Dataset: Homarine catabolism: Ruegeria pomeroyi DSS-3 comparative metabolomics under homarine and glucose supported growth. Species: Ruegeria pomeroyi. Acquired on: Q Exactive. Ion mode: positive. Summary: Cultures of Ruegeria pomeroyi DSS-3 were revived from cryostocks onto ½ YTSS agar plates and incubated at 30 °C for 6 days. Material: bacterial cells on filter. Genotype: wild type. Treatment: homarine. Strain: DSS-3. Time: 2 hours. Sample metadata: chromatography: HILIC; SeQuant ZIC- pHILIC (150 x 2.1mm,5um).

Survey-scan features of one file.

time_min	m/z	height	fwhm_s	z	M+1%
1.19	426.215	8.1e4	12	-	-
1.19	151.131	4.1e4	65	-	-
1.19	834.396	3.8e4	4	-	-
1.20	658.291	8.7e4	17	-	-
1.20	220.133	6.3e4	47	-	-
1.20	315.301	3.3e4	50	-	-
1.22	400.888	4.0e4	45	-	-
1.23	164.143	1.8e5	453	-	-
1.23	698.358	1.3e5	6	-	-
1.23	616.462	1.2e5	10	-	-
1.23	614.446	9.7e4	9	-	-
1.23	656.349	7.5e4	6	-	-
1.23	274.274	7.2e4	72	-	-
1.23	93.041	6.1e4	70	-	-
1.23	313.176	4.8e4	23	-	-
1.23	290.269	4.8e4	33	-	-
1.23	336.326	4.1e4	39	-	-
1.23	228.232	3.0e4	6	-	-
1.25	762.413	2.2e5	14	1	44
1.25	557.299	1.5e5	15	-	-
1.25	596.291	1.2e5	15	-	-
1.25	712.337	1.2e5	7	1	41
1.25	91.030	1.1e5	178	-	-
1.25	482.333	8.4e4	13	-	-
1.25	512.379	8.0e4	8	-	-
1.25	554.176	7.3e4	6	-	-
1.25	694.328	5.9e4	9	-	-
1.25	681.347	5.8e4	8	-	-
1.25	396.395	4.6e4	12	-	-
1.25	384.359	3.7e4	69	-	-
1.26	497.279	1.8e5	17	-	-
1.26	390.223	1.5e5	15	2	40
1.26	538.286	1.3e5	14	-	-
1.26	252.166	1.3e5	11	-	-
1.26	600.322	8.8e4	13	-	-
1.26	611.330	7.9e4	11	-	-
1.26	536.165	7.4e4	73	-	-
1.26	105.045	6.6e4	8	-	-
1.26	107.071	3.4e4	7	-	-
1.28	612.323	1.9e5	11	1	29
1.28	585.295	1.3e5	15	-	-
1.28	468.317	1.1e5	14	-	-
1.28	198.149	5.4e4	8	-	-
1.29	437.221	2.0e5	21	-	-
1.29	470.333	1.6e5	14	-	-
1.29	410.275	1.4e5	19	-	-
1.29	551.271	1.0e5	11	-	-
1.29	226.159	6.9e4	23	-	-
1.29	614.300	6.7e4	21	-	-
1.31	424.290	1.9e5	13	-	-
1.31	226.904	6.1e4	9	-	-
1.32	540.302	1.8e5	14	-	-
1.32	450.234	1.6e5	18	-	-
1.32	81.045	1.3e5	100	-	-
1.32	473.265	1.2e5	17	-	-
1.32	455.341	1.1e5	14	-	-
1.32	448.308	1.1e5	14	-	-
1.32	415.211	9.6e4	25	-	-
1.32	444.223	9.6e4	17	-	-
1.32	454.302	9.3e4	14	-	-
1.32	230.248	8.9e4	121	-	-
1.32	444.344	8.5e4	16	-	-
1.32	528.374	7.9e4	12	-	-
1.32	542.280	7.4e4	15	-	-
1.32	404.282	6.8e4	14	-	-
1.32	592.263	6.6e4	9	-	-
1.32	106.053	6.5e4	39	-	-
1.32	542.389	6.2e4	8	-	-
1.32	381.267	5.9e4	17	-	-
1.34	499.367	1.6e5	15	-	-
1.34	438.307	1.6e5	16	-	-
1.34	484.348	1.4e5	11	-	-
1.34	508.239	1.1e5	16	-	-
1.34	526.276	9.5e4	11	-	-
1.34	397.147	9.3e4	8	-	-
1.34	514.358	8.3e4	8	-	-
1.36	243.685	1.7e5	6	-	-
1.36	456.317	1.3e5	16	-	-
1.36	410.228	1.2e5	16	-	-
1.36	292.191	6.0e4	12	-	-
1.36	198.128	4.5e4	13	-	-
1.37	426.197	1.3e5	10	-	-
1.37	630.297	7.7e4	15	-	-
1.37	125.071	4.0e4	8	-	-
1.39	410.166	2.2e5	10	-	-
1.39	394.243	1.2e5	18	-	-
1.39	366.285	1.0e5	26	-	-
1.39	303.195	9.2e4	19	-	-
1.39	425.311	9.1e4	23	-	-
1.39	60.058	8.7e4	42	-	-
1.39	336.217	8.3e4	16	-	-
1.39	350.232	7.8e4	16	-	-
1.39	602.301	7.7e4	21	-	-
1.39	315.159	6.2e4	15	-	-
1.39	347.170	4.9e4	16	-	-
1.39	322.238	4.9e4	14	-	-
1.39	486.364	4.5e4	7	-	-
1.40	95.025	1.8e5	339	-	-
1.40	458.333	1.2e5	15	-	-
1.40	470.224	7.7e4	13	-	-
1.40	350.197	5.7e4	25	-	-
1.40	365.254	5.0e4	8	-	-
1.40	352.269	4.1e4	5	-	-
1.42	432.238	1.6e5	22	-	-
1.42	512.271	1.2e5	21	-	-
1.42	434.221	7.2e4	18	-	-
1.42	366.228	6.5e4	17	-	-
1.42	137.116	6.3e4	29	-	-
1.42	376.248	6.0e4	14	-	-
1.42	305.211	5.8e4	16	-	-
1.42	212.143	5.4e4	19	-	-
1.42	396.201	5.3e4	8	-	-
1.42	376.233	5.0e4	10	-	-
1.43	628.281	1.2e5	15	-	-
1.43	428.323	7.7e4	22	-	-
1.43	285.185	7.5e4	26	-	-
1.43	352.212	7.3e4	21	-	-
1.43	367.256	5.0e4	7	-	-
1.43	330.191	4.2e4	8	-	-
1.43	333.206	4.1e4	8	-	-
1.45	325.126	1.8e5	16	-	-
1.45	366.176	1.6e5	12	-	-
1.45	275.128	8.7e4	18	-	-
1.45	346.202	7.2e4	23	-	-
1.45	330.207	6.9e4	22	-	-
1.45	315.196	6.9e4	23	-	-
1.45	600.286	6.8e4	16	-	-
1.45	422.239	6.6e4	13	-	-
1.45	277.180	6.5e4	16	-	-
1.45	420.238	5.0e4	10	-	-
1.45	318.217	4.8e4	9	-	-
1.45	84.057	3.9e4	5	-	-
1.46	352.233	2.0e5	17	-	-
1.46	410.203	1.7e5	16	-	-
1.46	362.200	1.3e5	14	-	-
1.46	589.289	9.5e4	20	-	-
1.46	287.164	8.5e4	21	-	-
1.46	332.222	8.1e4	21	-	-
1.46	390.265	7.5e4	15	-	-
1.46	272.186	7.2e4	10	-	-
1.46	300.217	6.7e4	15	-	-
1.46	404.207	6.6e4	8	-	-
1.46	239.164	6.4e4	5	-	-
1.46	406.208	6.2e4	18	-	-
1.46	319.190	6.0e4	20	-	-
1.46	279.196	5.4e4	12	-	-
1.46	267.195	5.3e4	10	-	-
1.46	269.154	4.2e4	13	-	-
1.46	82.053	4.1e4	6	-	-
1.48	532.261	1.1e5	10	-	-
1.48	339.148	1.1e5	9	-	-
1.48	349.196	8.5e4	13	-	-
1.48	332.187	8.3e4	19	-	-
1.48	471.263	8.2e4	15	-	-
1.48	570.277	8.0e4	12	-	-
1.48	426.233	7.3e4	25	-	-
1.48	255.159	7.0e4	6	-	-
1.48	331.190	6.5e4	10	-	-
1.48	273.149	6.5e4	15	-	-
1.48	317.175	6.1e4	16	-	-
1.48	303.159	6.0e4	7	-	-
1.48	334.186	5.6e4	17	-	-
1.48	468.244	5.2e4	8	-	-
1.48	329.175	4.8e4	13	-	-
1.48	231.122	4.7e4	18	-	-
1.48	307.154	4.5e4	10	-	-
1.48	306.206	3.9e4	4	-	-
1.49	352.197	1.8e5	18	-	-
1.49	308.207	1.5e5	19	-	-
1.49	348.216	8.6e4	25	-	-
1.49	102.128	6.6e4	44	-	-
1.49	346.239	5.9e4	11	-	-
1.49	176.139	5.5e4	20	-	-
1.49	219.138	5.4e4	8	-	-
1.49	228.150	5.1e4	14	-	-
1.49	354.228	5.1e4	9	-	-
1.49	518.353	5.1e4	13	-	-
1.49	360.181	4.6e4	9	-	-
1.49	288.290	4.6e4	11	-	-
1.49	93.045	3.2e4	8	-	-
1.49	551.271	3.2e4	5	-	-
1.51	380.192	1.2e5	21	-	-
1.51	375.165	8.2e4	23	-	-
1.51	257.154	7.2e4	11	-	-
1.51	318.206	7.0e4	20	-	-
1.51	370.280	6.9e4	15	-	-
1.51	119.069	6.9e4	15	-	-
1.51	237.185	6.1e4	11	-	-
1.51	360.238	5.4e4	11	-	-
1.51	340.197	5.3e4	22	-	-
1.51	219.175	5.3e4	9	-	-
1.51	112.087	4.7e4	5	-	-
1.51	136.076	4.1e4	5	-	-
1.51	293.175	3.9e4	11	-	-
1.52	398.275	2.1e5	18	1	26
1.52	308.243	2.0e5	23	1	23
1.52	530.281	1.9e5	20	-	-
1.52	289.201	1.4e5	16	-	-
1.52	304.147	1.2e5	15	-	-
1.52	382.207	1.0e5	15	-	-
1.52	301.180	8.5e4	21	-	-
1.52	316.190	7.0e4	19	-	-
1.52	474.327	6.4e4	15	-	-
1.52	109.102	6.3e4	31	-	-
1.52	241.180	6.1e4	8	-	-
1.52	334.201	6.0e4	23	-	-
1.52	156.102	4.8e4	5	-	-
1.52	258.206	3.7e4	5	-	-
1.52	265.104	3.6e4	8	-	-
1.54	177.055	2.0e5	17	-	-
1.54	472.312	8.0e4	13	-	-
1.54	366.213	7.3e4	9	-	-
1.54	209.154	7.3e4	21	-	-
1.54	190.050	7.2e4	22	-	-
1.54	271.169	7.1e4	20	-	-
1.54	273.185	6.1e4	12	-	-
1.54	424.217	5.6e4	17	-	-
1.54	318.155	5.6e4	14	-	-
1.54	233.175	4.9e4	15	-	-
1.55	322.222	2.2e5	18	1	18
1.55	293.138	2.1e5	18	-	-
1.55	250.165	7.6e4	11	-	-
1.55	223.169	6.8e4	18	-	-
1.55	181.122	6.7e4	15	-	-
1.55	452.213	6.6e4	15	-	-
1.55	414.306	6.3e4	13	-	-
1.55	382.243	6.1e4	5	-	-
1.55	356.264	5.9e4	8	-	-
1.55	379.208	5.5e4	5	-	-
1.55	225.148	4.8e4	15	-	-
1.55	488.343	4.8e4	14	-	-
1.55	412.255	4.4e4	16	-	-
1.55	458.296	4.2e4	5	-	-
1.55	280.212	3.4e4	13	-	-
1.57	249.170	1.3e5	12	-	-
1.57	307.211	1.3e5	15	-	-
1.57	396.224	1.3e5	13	-	-
1.57	346.222	1.2e5	16	-	-
1.57	310.186	1.1e5	16	-	-
1.57	195.138	1.0e5	16	-	-
1.57	428.286	8.2e4	16	-	-
1.57	378.213	7.5e4	20	-	-
1.57	398.239	6.9e4	12	-	-
1.57	213.148	6.9e4	18	-	-
1.57	246.170	6.8e4	11	-	-
1.57	253.180	6.7e4	20	-	-
1.57	386.275	6.6e4	13	-	-
1.57	211.133	6.5e4	17	-	-
1.57	121.101	6.5e4	15	-	-
1.57	444.317	6.2e4	13	-	-
1.57	111.081	6.0e4	14	-	-
1.57	171.138	4.9e4	18	-	-
1.57	191.164	4.9e4	6	-	-
1.57	482.223	4.8e4	7	-	-
1.57	172.170	4.7e4	15	-	-
1.57	205.122	4.4e4	8	-	-
1.57	199.169	4.2e4	8	-	-
1.57	179.162	3.8e4	15	-	-
1.57	216.159	3.6e4	13	-	-
1.57	488.307	3.1e4	12	-	-
1.58	354.249	1.8e5	21	-	-
1.58	400.290	1.8e5	16	-	-
1.58	158.154	1.6e5	13	-	-
1.58	223.097	1.6e5	25	-	-
1.58	115.076	1.1e5	16	-	-
1.58	276.144	9.8e4	10	-	-
1.58	312.166	8.8e4	13	-	-
1.58	207.159	8.3e4	4	-	-
1.58	461.279	7.4e4	11	-	-
1.58	384.259	7.1e4	10	-	-
1.58	444.280	6.5e4	14	-	-
1.58	93.041	5.9e4	195	-	-
1.58	211.169	5.7e4	18	-	-
1.58	279.159	5.6e4	27	-	-
1.58	343.115	5.5e4	8	-	-
1.58	369.268	5.1e4	13	-	-
1.58	534.349	5.0e4	9	-	-
1.58	192.138	4.7e4	17	-	-
1.58	119.086	4.2e4	12	-	-
1.58	454.229	4.1e4	7	-	-
1.58	318.170	3.5e4	5	-	-
1.58	250.129	3.4e4	22	-	-
1.60	101.060	1.4e5	13	-	-
1.60	119.071	1.3e5	10	-	-
1.60	394.208	1.2e5	24	-	-
1.60	239.128	9.9e4	15	-	-
1.60	310.231	9.8e4	15	-	-
1.60	266.196	9.6e4	11	-	-
1.60	123.081	9.4e4	24	-	-
1.60	376.214	7.7e4	16	-	-
1.60	327.257	7.2e4	13	-	-
1.60	442.229	7.2e4	15	-	-
1.60	416.285	6.3e4	12	-	-
1.60	97.065	6.0e4	24	-	-
1.60	460.312	5.3e4	19	-	-
1.60	152.047	4.5e4	7	-	-
1.60	412.182	4.3e4	13	-	-
1.60	262.165	4.2e4	12	-	-
1.60	334.149	4.1e4	5	-	-
1.60	384.223	4.1e4	14	-	-
1.61	327.142	2.2e5	12	-	-
1.61	299.110	2.1e5	7	-	-
1.61	217.107	2.1e5	13	-	-
1.61	305.160	1.5e5	13	-	-
1.61	211.097	1.4e5	13	-	-
1.61	310.222	1.4e5	15	-	-
1.61	296.207	1.2e5	15	-	-
1.61	430.301	7.6e4	12	-	-
1.61	169.086	6.6e4	13	-	-
1.61	398.202	5.7e4	22	-	-
1.61	440.212	5.6e4	11	-	-
1.61	490.322	5.2e4	16	-	-
1.61	504.337	4.8e4	18	-	-
1.61	304.176	4.7e4	18	-	-
1.61	341.237	4.2e4	12	-	-
1.61	307.186	3.8e4	9	-	-
1.63	294.191	1.7e5	12	-	-
1.63	277.128	1.3e5	9	-	-
1.63	163.075	1.1e5	19	-	-
1.63	363.213	1.0e5	15	-	-
1.63	342.249	1.0e5	14	-	-
1.63	173.081	9.7e4	10	-	-
1.63	274.165	9.2e4	11	-	-
1.63	167.107	9.0e4	15	-	-
1.63	294.206	8.5e4	39	-	-
1.63	416.249	8.2e4	15	-	-
1.63	354.213	8.2e4	15	-	-
1.63	368.192	6.5e4	11	-	-
1.63	231.159	6.2e4	15	-	-
1.63	414.270	6.0e4	15	-	-
1.63	370.244	5.7e4	14	-	-
1.63	139.112	4.6e4	8	-	-
1.63	109.065	4.0e4	16	-	-
1.63	224.186	4.0e4	5	-	-
1.63	241.107	4.0e4	9	-	-
1.63	225.196	3.7e4	20	-	-
1.63	208.170	3.4e4	49	-	-
1.63	214.144	3.3e4	17	-	-
1.64	234.134	1.1e5	11	-	-
1.64	354.176	9.8e4	26	-	-
1.64	259.118	8.8e4	15	-	-
1.64	227.089	6.3e4	8	-	-
1.64	259.148	4.8e4	21	-	-
1.64	227.164	4.8e4	23	-	-
1.64	237.149	4.8e4	15	-	-
1.64	242.175	4.5e4	12	-	-
1.64	182.154	3.9e4	22	-	-
1.64	348.165	3.8e4	10	-	-
1.64	484.239	3.6e4	21	-	-
1.64	155.070	3.3e4	11	-	-
1.66	228.196	2.2e5	49	1	15
1.66	226.180	2.0e5	9	-	-
1.66	180.159	1.7e5	15	-	-
1.66	340.160	1.3e5	16	-	-
1.66	322.150	1.2e5	12	-	-
1.66	370.207	1.2e5	15	-	-
1.66	222.143	1.2e5	16	-	-
1.66	282.191	1.1e5	13	-	-
1.66	520.334	1.0e5	19	-	-
1.66	399.099	1.0e5	9	-	-
1.66	107.071	8.8e4	8	-	-
1.66	350.181	7.2e4	12	-	-
1.66	446.294	6.8e4	37	-	-
1.66	89.060	5.4e4	7	-	-
1.66	604.244	5.3e4	11	-	-
1.66	400.255	4.8e4	12	-	-
1.66	153.091	4.6e4	19	-	-
1.66	162.104	4.4e4	12	-	-
1.66	346.186	4.1e4	10	-	-
1.66	95.050	3.6e4	19	-	-
1.66	226.891	3.5e4	6	-	-
1.66	183.138	3.2e4	7	-	-
1.66	366.227	3.0e4	10	-	-
1.67	340.233	1.8e5	19	-	-
1.67	229.107	1.7e5	16	-	-
1.67	198.185	1.2e5	20	-	-
1.67	170.154	9.7e4	12	-	-
1.67	428.213	7.3e4	13	-	-
1.67	280.139	6.0e4	18	-	-
1.67	564.359	5.0e4	18	-	-
1.67	208.155	4.8e4	6	-	-
1.67	356.228	4.8e4	15	-	-
1.67	237.133	4.4e4	10	-	-
1.67	151.112	4.2e4	24	-	-
1.67	263.128	3.2e4	9	-	-
1.69	149.060	1.3e5	11	-	-
1.69	91.055	7.2e4	32	-	-
1.69	191.128	7.0e4	16	-	-
1.69	107.086	5.2e4	22	-	-
1.69	372.259	4.7e4	16	-	-
1.69	287.113	4.6e4	8	-	-
1.69	177.112	4.5e4	12	-	-
1.69	357.116	3.5e4	9	-	-
1.69	105.070	3.2e4	7	-	-
1.70	372.223	6.1e4	16	-	-
1.70	95.086	6.0e4	26	-	-
1.70	214.180	4.2e4	19	-	-
1.70	161.081	3.2e4	6	-	-
1.72	195.123	2.0e5	11	-	-
1.72	200.165	1.3e5	16	-	-
